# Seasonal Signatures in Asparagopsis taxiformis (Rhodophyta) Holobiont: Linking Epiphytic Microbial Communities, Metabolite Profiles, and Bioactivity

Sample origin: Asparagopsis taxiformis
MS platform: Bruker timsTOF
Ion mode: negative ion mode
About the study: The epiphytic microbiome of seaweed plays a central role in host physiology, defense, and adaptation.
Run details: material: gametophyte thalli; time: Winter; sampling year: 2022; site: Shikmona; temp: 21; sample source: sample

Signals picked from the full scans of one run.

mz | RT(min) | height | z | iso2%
530.5962 | 0.66 | 2.3e3 | - | -
460.7070 | 0.66 | 2.0e3 | - | -
574.5861 | 0.66 | 1.7e3 | - | -
450.6709 | 0.69 | 2.2e3 | - | -
524.6029 | 0.71 | 2.5e3 | - | -
171.8994 | 0.71 | 2.4e3 | - | -
442.6779 | 0.71 | 2.2e3 | - | -
202.8361 | 0.71 | 2.0e3 | - | -
169.9016 | 0.71 | 1.9e3 | - | -
230.8491 | 0.75 | 5.4e3 | - | -
219.8850 | 0.75 | 2.9e3 | - | -
323.8569 | 0.75 | 2.5e3 | - | -
347.7592 | 0.75 | 1.3e3 | - | -
307.8429 | 0.77 | 1.6e3 | - | -
718.3160 | 0.77 | 1.1e3 | - | -
230.8312 | 0.80 | 4.1e3 | - | -
232.8469 | 0.80 | 2.6e3 | - | -
228.8515 | 0.82 | 3.1e3 | - | -
321.8592 | 0.82 | 2.1e3 | - | -
214.8944 | 0.82 | 1.3e3 | - | -
369.8448 | 0.84 | 4.3e3 | - | -
304.6807 | 0.84 | 1.7e3 | - | -
355.8293 | 0.87 | 3.7e3 | - | -
306.6784 | 0.87 | 1.4e3 | - | -
240.8505 | 0.87 | 1.2e3 | - | -
256.8459 | 0.93 | 4.2e3 | - | -
255.2334 | 0.95 | 1.4e3 | - | -
164.9394 | 0.96 | 1.2e3 | - | -
188.9037 | 1.05 | 1.2e3 | - | -
460.7064 | 1.15 | 1.3e3 | - | -
382.8180 | 1.15 | 1.3e3 | - | -
228.8138 | 1.15 | 1.3e3 | - | -
244.8467 | 1.17 | 2.2e3 | - | -
240.8509 | 1.27 | 1.8e3 | - | -
298.9016 | 1.27 | 1.4e3 | - | -
188.9035 | 1.31 | 1.6e3 | - | -
256.8908 | 1.34 | 2.9e3 | - | -
242.8488 | 1.39 | 3.4e3 | - | -
179.8444 | 1.41 | 1.8e3 | - | -
450.6860 | 1.51 | 1.8e3 | - | -
